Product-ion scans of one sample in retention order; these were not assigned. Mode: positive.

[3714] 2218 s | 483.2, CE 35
Peak | Ion m/z | rel_int
1 | 465.3 | 72
2 | 455.3 | 215
3 | 322.3 | 41
4 | 321.2 | 999
5 | 303.2 | 86
6 | 259.1 | 285
7 | 203.1 | 126

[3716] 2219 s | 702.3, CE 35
Peak | Ion m/z | rel_int
1 | 684.3 | 49
2 | 613.3 | 262
3 | 573.1 | 999
4 | 517.1 | 142
5 | 505.2 | 80
6 | 415.2 | 186
7 | 413.2 | 440
8 | 380.2 | 56
9 | 359.2 | 103
10 | 357.2 | 335
11 | 339.2 | 64

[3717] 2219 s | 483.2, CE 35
Peak | Ion m/z | rel_int
1 | 465.4 | 91
2 | 455.3 | 227
3 | 322.3 | 42
4 | 321.3 | 999
5 | 303.1 | 70
6 | 259.2 | 244
7 | 203.0 | 136

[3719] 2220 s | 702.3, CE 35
Peak | Ion m/z | rel_int
1 | 684.2 | 55
2 | 613.3 | 231
3 | 573.2 | 999
4 | 517.1 | 128
5 | 505.2 | 69
6 | 415.2 | 167
7 | 413.1 | 385
8 | 380.2 | 53
9 | 359.1 | 83
10 | 357.1 | 325
11 | 339.2 | 71

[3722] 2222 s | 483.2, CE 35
Peak | Ion m/z | rel_int
1 | 465.2 | 78
2 | 455.3 | 253
3 | 322.3 | 56
4 | 321.2 | 999
5 | 303.2 | 84
6 | 259.1 | 274
7 | 203.2 | 138

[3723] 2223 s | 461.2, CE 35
Peak | Ion m/z | rel_int
1 | 451.8 | 191
2 | 446.2 | 154
3 | 443.2 | 999
4 | 431.2 | 124
5 | 417.2 | 331
6 | 415.0 | 181
7 | 401.2 | 160
8 | 389.2 | 825
9 | 373.1 | 270
10 | 369.3 | 107
11 | 331.2 | 134
12 | 317.1 | 178
13 | 299.1 | 332
14 | 250.2 | 142

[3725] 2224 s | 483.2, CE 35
Peak | Ion m/z | rel_int
1 | 465.3 | 106
2 | 455.3 | 236
3 | 439.2 | 41
4 | 322.3 | 62
5 | 321.2 | 999
6 | 303.3 | 78
7 | 259.1 | 292
8 | 203.1 | 136

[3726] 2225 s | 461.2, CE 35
Peak | Ion m/z | rel_int
1 | 443.2 | 999
2 | 433.2 | 122
3 | 425.1 | 152
4 | 417.2 | 242
5 | 415.1 | 113
6 | 405.5 | 100
7 | 401.2 | 148
8 | 399.2 | 97
9 | 389.2 | 249
10 | 373.2 | 212
11 | 357.2 | 95
12 | 331.3 | 107
13 | 317.0 | 209
14 | 299.2 | 281

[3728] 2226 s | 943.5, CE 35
Peak | Ion m/z | rel_int
1 | 925.3 | 432
2 | 911.2 | 71
3 | 899.3 | 999
4 | 881.3 | 78
5 | 857.7 | 67
6 | 857.0 | 90
7 | 855.4 | 345
8 | 853.2 | 42
9 | 839.3 | 138
10 | 781.4 | 95
11 | 737.3 | 44
12 | 695.3 | 183
13 | 651.4 | 74
14 | 537.1 | 55

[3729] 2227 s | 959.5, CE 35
Peak | Ion m/z | rel_int
1 | 941.3 | 218
2 | 915.3 | 472
3 | 797.4 | 250
4 | 796.8 | 61
5 | 783.5 | 97
6 | 732.3 | 104
7 | 731.4 | 999
8 | 711.3 | 82
9 | 632.4 | 75
10 | 631.4 | 828
11 | 621.2 | 201
12 | 569.5 | 100
13 | 503.2 | 112
14 | 469.3 | 121

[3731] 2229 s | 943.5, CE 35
Peak | Ion m/z | rel_int
1 | 925.4 | 287
2 | 911.1 | 41
3 | 899.3 | 999
4 | 897.5 | 41
5 | 881.5 | 55
6 | 875.4 | 50
7 | 857.3 | 179
8 | 855.5 | 376
9 | 813.2 | 42
10 | 781.3 | 100
11 | 763.4 | 45
12 | 695.2 | 155
13 | 493.1 | 44
14 | 449.2 | 41

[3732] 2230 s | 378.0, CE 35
Peak | Ion m/z | rel_int
1 | 309.9 | 999

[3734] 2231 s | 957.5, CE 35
Peak | Ion m/z | rel_int
1 | 939.3 | 290
2 | 913.4 | 999
3 | 912.7 | 202
4 | 859.4 | 146
5 | 853.5 | 103
6 | 795.3 | 189
7 | 794.4 | 92
8 | 781.4 | 235
9 | 777.3 | 105
10 | 729.2 | 206
11 | 697.3 | 247
12 | 631.2 | 93
13 | 531.2 | 211
14 | 449.2 | 107

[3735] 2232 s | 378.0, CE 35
Peak | Ion m/z | rel_int
1 | 310.0 | 999

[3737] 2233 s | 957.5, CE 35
Peak | Ion m/z | rel_int
1 | 939.5 | 228
2 | 938.8 | 69
3 | 925.2 | 94
4 | 913.3 | 999
5 | 871.2 | 81
6 | 859.6 | 111
7 | 811.2 | 59
8 | 795.5 | 199
9 | 781.2 | 187
10 | 748.4 | 72
11 | 729.3 | 260
12 | 697.4 | 71
13 | 631.3 | 133
14 | 531.1 | 80

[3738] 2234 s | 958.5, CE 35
Peak | Ion m/z | rel_int
1 | 940.4 | 840
2 | 926.3 | 281
3 | 914.3 | 999
4 | 860.4 | 285
5 | 829.2 | 227
6 | 797.4 | 348
7 | 796.4 | 297
8 | 731.4 | 419
9 | 730.5 | 263
10 | 729.3 | 170
11 | 632.4 | 178
12 | 631.2 | 373
13 | 621.3 | 377
14 | 532.2 | 186

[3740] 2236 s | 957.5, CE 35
Peak | Ion m/z | rel_int
1 | 939.2 | 474
2 | 913.4 | 999
3 | 859.3 | 172
4 | 853.3 | 289
5 | 795.5 | 194
6 | 794.8 | 120
7 | 781.1 | 92
8 | 749.5 | 290
9 | 748.5 | 93
10 | 731.4 | 94
11 | 729.5 | 120
12 | 697.4 | 94
13 | 631.3 | 185
14 | 449.3 | 99

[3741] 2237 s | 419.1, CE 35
Peak | Ion m/z | rel_int
1 | 257.1 | 999

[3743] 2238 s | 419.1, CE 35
Peak | Ion m/z | rel_int
1 | 257.1 | 999

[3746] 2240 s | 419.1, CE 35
Peak | Ion m/z | rel_int
1 | 257.1 | 999

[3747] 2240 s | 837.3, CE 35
Peak | Ion m/z | rel_int
1 | 819.3 | 576
2 | 818.4 | 326
3 | 805.4 | 283
4 | 793.4 | 999
5 | 792.3 | 270
6 | 775.6 | 143
7 | 769.3 | 129
8 | 675.2 | 228
9 | 668.2 | 131
10 | 661.5 | 125
11 | 656.4 | 125
12 | 643.2 | 122
13 | 589.2 | 121
14 | 323.1 | 456

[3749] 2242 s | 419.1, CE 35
Peak | Ion m/z | rel_int
1 | 257.1 | 999

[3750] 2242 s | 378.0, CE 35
Peak | Ion m/z | rel_int
1 | 310.0 | 999

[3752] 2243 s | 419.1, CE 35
Peak | Ion m/z | rel_int
1 | 257.1 | 999

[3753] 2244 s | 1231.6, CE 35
Peak | Ion m/z | rel_int
1 | 1213.5 | 220
2 | 1187.3 | 944
3 | 1171.6 | 266
4 | 1143.5 | 232
5 | 1084.9 | 218
6 | 1069.5 | 999
7 | 1025.5 | 373
8 | 972.5 | 255
9 | 971.0 | 226
10 | 917.6 | 222
11 | 907.6 | 206
12 | 829.6 | 308
13 | 813.3 | 206
14 | 521.6 | 204

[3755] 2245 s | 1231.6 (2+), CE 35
Peak | Ion m/z | rel_int
1 | 1213.3 | 757
2 | 1199.4 | 402
3 | 1188.0 | 351
4 | 1187.2 | 999
5 | 1145.2 | 509
6 | 1143.5 | 631
7 | 1103.1 | 339
8 | 1085.0 | 407
9 | 1069.3 | 671
10 | 1018.7 | 329
11 | 983.6 | 388
12 | 972.4 | 351
13 | 971.3 | 643
14 | 684.4 | 391

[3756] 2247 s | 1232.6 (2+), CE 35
Peak | Ion m/z | rel_int
1 | 1214.7 | 502
2 | 1213.9 | 659
3 | 1188.7 | 310
4 | 1188.0 | 999
5 | 1107.3 | 224
6 | 1070.5 | 554
7 | 1052.4 | 290
8 | 1025.4 | 265
9 | 972.6 | 546
10 | 809.5 | 329
11 | 767.4 | 302
12 | 761.5 | 416
13 | 685.1 | 321
14 | 523.1 | 246

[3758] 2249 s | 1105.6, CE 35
Peak | Ion m/z | rel_int
1 | 1087.4 | 327
2 | 1086.8 | 151
3 | 1078.6 | 191
4 | 1077.6 | 413
5 | 1061.4 | 999
6 | 948.8 | 128
7 | 943.0 | 110
8 | 908.3 | 115
9 | 899.2 | 106
10 | 896.6 | 116
11 | 783.3 | 112
12 | 667.4 | 211
13 | 638.4 | 162
14 | 506.6 | 108

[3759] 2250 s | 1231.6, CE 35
Peak | Ion m/z | rel_int
1 | 1213.4 | 443
2 | 1187.4 | 999
3 | 1144.1 | 139
4 | 1125.6 | 333
5 | 1079.8 | 109
6 | 991.1 | 119
7 | 983.5 | 255
8 | 972.5 | 111
9 | 971.3 | 774
10 | 946.6 | 122
11 | 781.6 | 114
12 | 751.5 | 197
13 | 719.2 | 110
14 | 507.2 | 108

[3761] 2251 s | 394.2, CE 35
Peak | Ion m/z | rel_int
1 | 359.1 | 80
2 | 341.2 | 99
3 | 249.0 | 999
4 | 248.3 | 108
5 | 230.9 | 291
6 | 127.0 | 83

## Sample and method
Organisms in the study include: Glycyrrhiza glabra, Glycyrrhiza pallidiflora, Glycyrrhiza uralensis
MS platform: LTQ-FT (Thermo Fisher Scientific)
This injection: isolate: KDRI2022_SE34_GG0001; tissue: leaf; organism: Glycyrrhiza glabra
Study: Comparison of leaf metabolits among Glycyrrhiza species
